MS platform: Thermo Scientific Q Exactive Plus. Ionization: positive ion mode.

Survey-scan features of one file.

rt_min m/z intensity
10.15 473.6306 3.0e6
10.15 589.6863 1.2e6
10.15 701.4285 8.7e5
10.15 584.0118 8.7e5
10.15 467.9550 8.2e5
10.15 591.0207 7.5e5
10.15 520.2382 6.4e5
10.15 448.3053 5.6e5
10.15 462.2788 5.4e5
10.16 457.0291 1.9e6
10.16 474.5569 1.1e6
10.16 333.1807 7.9e5
10.16 470.3008 4.9e5
10.16 929.5751 4.5e5
10.17 614.3772 3.4e6
10.17 620.0526 3.4e6
10.17 608.7016 2.5e6
10.17 461.0349 2.2e6
10.17 465.2915 1.9e6
10.17 456.7783 1.9e6
10.17 469.7991 1.9e6
10.17 465.5424 1.9e6
10.17 461.2858 1.8e6
10.17 469.5482 1.8e6
10.17 506.3064 6.0e5
10.17 461.7873 4.7e5
10.17 466.0438 4.5e5
10.20 256.1455 3.5e6
10.20 615.7126 3.0e6
10.20 610.0373 1.2e6
10.20 604.3616 1.0e6
10.20 598.6872 8.9e5
10.20 565.3954 5.7e5
10.20 511.2829 5.4e5
10.20 195.6355 5.0e5
10.21 932.5051 7.6e5
10.23 466.7565 3.3e6
10.23 472.0415 2.9e6
10.23 488.3061 2.8e6
10.23 468.0357 2.7e6
10.23 634.7282 2.7e6
10.23 467.7849 2.6e6
10.23 476.2982 2.6e6
10.23 480.5547 2.6e6
10.23 629.0527 2.5e6
10.23 476.5489 2.5e6
10.23 623.3772 2.4e6
10.23 472.2925 2.4e6
10.23 480.8056 2.4e6
10.23 458.2431 2.0e6
10.23 431.2435 1.6e6
10.23 485.5634 1.5e6
10.23 482.6307 1.0e6
10.23 422.7302 8.1e5
10.23 476.9550 7.4e5
10.23 468.5373 7.2e5
10.23 723.4417 7.1e5
10.23 481.3073 6.8e5
10.23 471.2799 5.8e5
10.23 472.7938 5.2e5
10.23 414.2172 5.0e5
10.23 951.5889 4.6e5
10.24 528.2620 1.4e6
10.24 605.6961 7.9e5
10.24 376.2328 4.9e5
10.25 630.3881 2.4e6
10.25 619.0373 8.1e5
10.25 119.0855 7.6e5
10.25 613.3627 6.1e5
10.27 655.0789 3.9e6
10.27 479.0422 2.5e6
10.27 487.5555 2.2e6
10.27 243.1107 1.6e6
10.27 477.3007 1.3e6
10.27 477.5506 1.2e6
10.27 492.3141 7.2e5
10.27 460.2463 7.1e5
10.27 478.2900 5.7e5
10.27 234.5974 5.7e5
10.28 491.8121 2.8e6
10.28 487.3048 2.8e6
10.28 483.2989 2.8e6
10.28 483.0481 2.7e6
10.28 491.5613 2.6e6
10.28 478.7914 2.4e6
10.28 643.7281 2.0e6
10.28 649.4037 1.9e6
10.28 496.5701 1.9e6
10.28 638.0526 1.4e6
10.28 497.3058 9.8e5
10.28 479.5440 7.1e5
10.28 483.8004 7.1e5
10.28 244.1456 6.7e5
10.28 620.3718 6.6e5
10.28 488.0569 5.6e5
10.28 260.1316 5.3e5
10.28 973.6021 5.0e5
10.29 502.9813 2.5e6
10.29 491.6304 7.1e5
10.29 466.3160 5.8e5
10.29 485.9550 5.4e5
10.29 745.4549 5.3e5
10.29 564.2649 5.0e5
10.29 467.3367 4.8e5
10.31 488.7696 3.1e6
10.31 645.0635 1.9e6
10.31 480.2563 1.7e6
10.31 639.3885 6.8e5
10.31 633.7127 6.4e5
10.31 628.0382 5.9e5
10.31 475.5371 5.3e5
10.31 475.7878 5.1e5
10.31 374.1808 4.9e5
10.31 471.5309 4.9e5
10.32 494.0546 3.0e6
10.32 669.7544 3.0e6
10.32 498.3113 2.8e6
10.32 489.7982 2.7e6
10.32 498.5620 2.6e6
10.32 502.8187 2.6e6
10.32 490.0489 2.6e6
10.32 507.5766 2.0e6
10.32 664.0791 1.3e6
10.32 488.5572 1.3e6
10.32 658.4034 1.3e6
10.32 652.7281 1.0e6
10.32 488.8075 8.7e5
10.32 490.5507 7.3e5
10.32 494.8070 7.2e5
10.32 499.0636 6.7e5
10.32 480.0441 5.2e5
10.32 635.0470 5.0e5
10.33 494.3055 3.1e6
10.33 502.5678 2.8e6
10.33 453.2567 1.9e6
10.33 492.9658 5.9e5
10.35 452.3115 4.9e5
10.36 517.6567 2.5e6
10.36 499.3128 2.0e6
10.36 499.5636 1.9e6
10.36 659.7388 1.5e6
10.36 482.2594 8.4e5
10.36 486.5430 8.3e5
10.36 511.9813 7.9e5
10.36 495.0563 7.8e5
10.36 506.3061 7.1e5
10.36 491.0505 6.8e5
10.36 482.5372 6.6e5
10.36 482.2871 6.1e5
10.36 648.3880 5.6e5
10.36 654.0637 5.6e5
10.36 500.6302 5.1e5
10.36 500.0651 4.9e5
10.37 505.3118 3.6e6
10.37 513.5741 3.6e6
10.37 505.0610 3.4e6
10.37 509.5684 3.3e6
10.37 509.3176 3.1e6
10.37 513.8251 3.1e6
10.37 500.8043 3.0e6
10.37 501.0552 2.9e6
10.37 684.4296 2.7e6
10.37 518.5830 2.2e6
10.37 673.0787 1.4e6
10.37 678.7541 1.2e6
10.37 505.8134 9.8e5
10.37 386.2646 9.4e5
10.37 510.0699 9.3e5
10.37 514.3267 8.6e5
10.37 486.7937 8.1e5
10.37 501.5570 7.8e5
10.37 667.4033 7.8e5
10.37 382.2797 5.5e5
10.37 649.7223 5.2e5
10.37 438.2332 4.8e5
10.39 502.2694 1.6e6
10.40 510.7825 2.9e6
10.40 274.1437 2.4e6
10.40 507.6413 5.7e5
10.41 532.3321 2.7e6
10.41 510.3194 2.6e6
10.41 510.5703 2.5e6
10.41 302.2326 2.4e6
10.41 674.4143 1.1e6
10.41 526.6566 9.1e5
10.41 497.5500 8.2e5
10.41 520.9813 7.6e5
10.41 506.3138 7.6e5
10.41 493.5436 7.1e5
10.41 497.8009 6.7e5
10.41 502.0570 6.1e5
10.41 511.0716 5.8e5
10.41 493.2963 5.6e5
10.41 515.6403 4.5e5
10.43 524.8316 3.1e6
10.43 524.5808 3.1e6
10.43 516.3185 2.7e6
10.43 511.8109 2.7e6
10.43 516.0676 2.6e6
10.43 520.3242 2.5e6
10.43 512.0618 2.5e6
10.43 520.5750 2.5e6
10.43 529.5895 2.1e6
10.43 699.1052 2.0e6
10.43 475.7714 1.1e6
10.43 525.3333 8.6e5
10.43 687.7544 8.3e5
10.43 516.8199 8.2e5
10.43 521.0764 7.4e5
10.43 512.5637 7.4e5
10.43 412.2844 6.7e5
10.43 693.4296 6.4e5
10.43 682.0791 5.9e5
10.43 467.2583 4.8e5
10.44 504.2723 9.5e5
10.44 420.2589 4.7e5
10.45 521.5765 2.2e6
10.45 521.3263 2.2e6
10.45 512.8131 8.1e5
10.45 689.0897 7.9e5
10.45 504.5501 6.9e5
10.45 522.0782 5.9e5
10.47 527.3248 3.7e6
10.47 523.0682 3.6e6
10.47 527.0740 3.4e6
10.47 535.8380 3.4e6
10.47 522.8173 3.4e6
10.47 535.5872 3.2e6
10.47 531.5814 3.1e6
10.47 531.3307 3.0e6
10.47 540.5958 2.1e6
10.47 713.7805 1.5e6
10.47 527.8262 1.1e6
10.47 508.5561 1.0e6
10.47 523.5700 9.7e5
10.47 532.0830 9.5e5
10.47 536.3411 9.2e5
10.47 504.3000 8.2e5
10.47 508.8073 7.9e5
10.47 513.0636 7.2e5
10.47 702.4293 6.9e5
10.47 696.7541 6.7e5
10.47 708.1049 6.3e5
10.47 522.3146 5.3e5
10.48 516.2985 3.6e6
10.48 532.7954 2.8e6
10.48 498.2876 2.5e6
10.48 547.0072 2.4e6
10.48 524.2822 1.6e6
10.48 541.3316 1.2e6
10.48 535.6563 9.0e5
10.48 480.2774 7.5e5
10.48 529.9812 6.6e5
10.49 609.3276 1.7e6
10.49 428.2099 7.1e5
10.51 538.3314 3.3e6
10.51 546.5936 3.2e6
10.51 542.3369 2.8e6
10.51 532.5831 2.4e6
10.51 551.6023 2.2e6
10.51 532.8338 1.4e6
10.51 497.7842 1.2e6
10.51 728.4559 1.1e6
10.51 543.0895 9.3e5
10.51 524.0699 9.2e5
10.51 515.5571 8.3e5
10.51 519.5630 8.3e5
10.51 523.8197 8.2e5
10.51 528.3266 8.2e5
10.51 515.3061 7.6e5
10.51 519.8139 7.3e5
10.51 533.0850 7.1e5
10.51 703.7649 5.8e5
10.52 542.5880 3.2e6
10.52 546.8445 3.2e6
10.52 538.0806 3.1e6
10.52 533.8238 2.8e6
10.52 534.0746 2.6e6
10.52 538.8330 1.0e6
10.52 526.2853 8.5e5
10.52 482.2284 6.5e5
10.52 536.9917 5.2e5
10.52 489.2711 5.2e5
10.53 561.6829 2.0e6
10.53 556.0076 9.3e5
10.53 550.3309 6.8e5
10.53 418.2067 6.6e5
10.53 544.6564 4.9e5
10.55 554.8089 2.4e6
10.55 543.3387 2.2e6
10.55 546.2951 1.6e6
10.55 530.8201 8.7e5
10.55 534.8261 8.3e5
10.55 526.3129 8.2e5
10.55 539.0823 8.1e5
10.55 530.5694 7.6e5
10.55 526.5636 7.4e5
10.55 544.0911 5.5e5
10.55 525.0706 5.5e5
10.55 628.3686 4.9e5
10.56 557.8512 3.1e6
10.56 553.5942 3.0e6
10.56 549.0870 2.8e6
10.56 549.3377 2.8e6
10.56 557.6004 2.6e6
10.56 545.0811 2.6e6
10.56 553.3435 2.6e6
10.56 543.5896 2.5e6
10.56 544.8302 2.4e6
10.56 562.6092 2.4e6
10.56 558.3529 9.9e5
10.56 554.0962 9.2e5
10.56 545.5828 8.3e5
10.56 743.1309 7.4e5
10.56 535.0767 6.7e5
10.56 524.8198 4.8e5
10.56 718.4400 4.7e5
10.58 576.6929 1.6e6
10.58 577.0272 7.9e5
10.58 570.6831 7.8e5
10.58 555.0981 7.5e5
10.58 565.0075 6.5e5
10.58 535.8263 6.1e5
10.58 551.6671 5.4e5
10.58 536.0774 4.9e5
10.60 568.8579 3.5e6
10.60 564.6013 3.2e6
10.60 560.3449 3.1e6
10.60 568.6072 2.9e6
10.60 556.0881 2.9e6
10.60 560.0939 2.8e6
10.60 564.3503 2.8e6
10.60 555.8371 2.5e6
10.60 554.5964 2.4e6
10.60 573.6158 2.4e6
10.60 554.3456 2.1e6
10.60 519.7972 1.2e6
10.60 424.3055 1.1e6
10.60 569.3595 1.1e6
10.60 537.5697 9.9e5
10.60 510.7824 9.8e5
10.60 550.3397 9.5e5
10.60 560.8463 9.4e5
10.60 565.1029 9.0e5
10.60 541.8269 8.9e5
10.60 541.5760 8.6e5
10.60 546.0831 8.6e5
10.60 548.2983 8.4e5
10.60 537.3222 7.5e5
10.60 389.2683 7.3e5
10.60 757.8066 7.0e5
10.60 429.2609 4.8e5
10.62 576.8218 2.3e6
10.62 568.3085 1.2e6
10.62 547.0837 6.0e5
10.62 464.2847 4.7e5
10.64 579.8643 3.4e6
10.64 571.3511 3.4e6
10.64 579.6135 3.0e6
10.64 575.6076 2.9e6
10.64 567.0944 2.5e6
10.64 575.3570 2.4e6
10.64 566.8434 2.4e6
10.64 571.1003 2.3e6
10.64 565.3523 2.1e6
10.64 565.6028 2.1e6
10.64 591.0335 1.8e6
10.64 580.3678 1.1e6
10.64 571.8525 9.7e5
10.64 585.3584 9.4e5
10.64 561.3468 9.3e5
10.64 552.8331 8.8e5
10.64 576.1090 8.3e5
10.64 557.0900 8.2e5
10.64 552.5826 8.2e5
10.64 561.0957 8.1e5
10.64 548.5763 7.2e5
10.64 548.3261 7.1e5
10.64 566.1046 6.9e5
10.64 579.6823 6.2e5
10.64 566.3398 5.1e5
10.64 457.2825 4.9e5
10.64 772.4820 4.8e5
10.64 574.0071 4.7e5
10.64 453.6763 4.5e5
10.64 453.8770 4.5e5
10.65 484.2438 4.6e5
10.66 541.3083 2.2e6
10.66 570.3115 9.7e5
10.66 577.1108 7.6e5
10.68 590.8705 3.0e6
10.68 582.3574 2.8e6
10.68 586.6140 2.5e6
10.68 590.6197 2.5e6
10.68 586.3627 2.4e6
10.68 578.1007 2.4e6
10.68 576.6091 2.3e6
10.68 582.1065 2.3e6
10.68 595.6285 2.2e6
10.68 576.3584 2.1e6
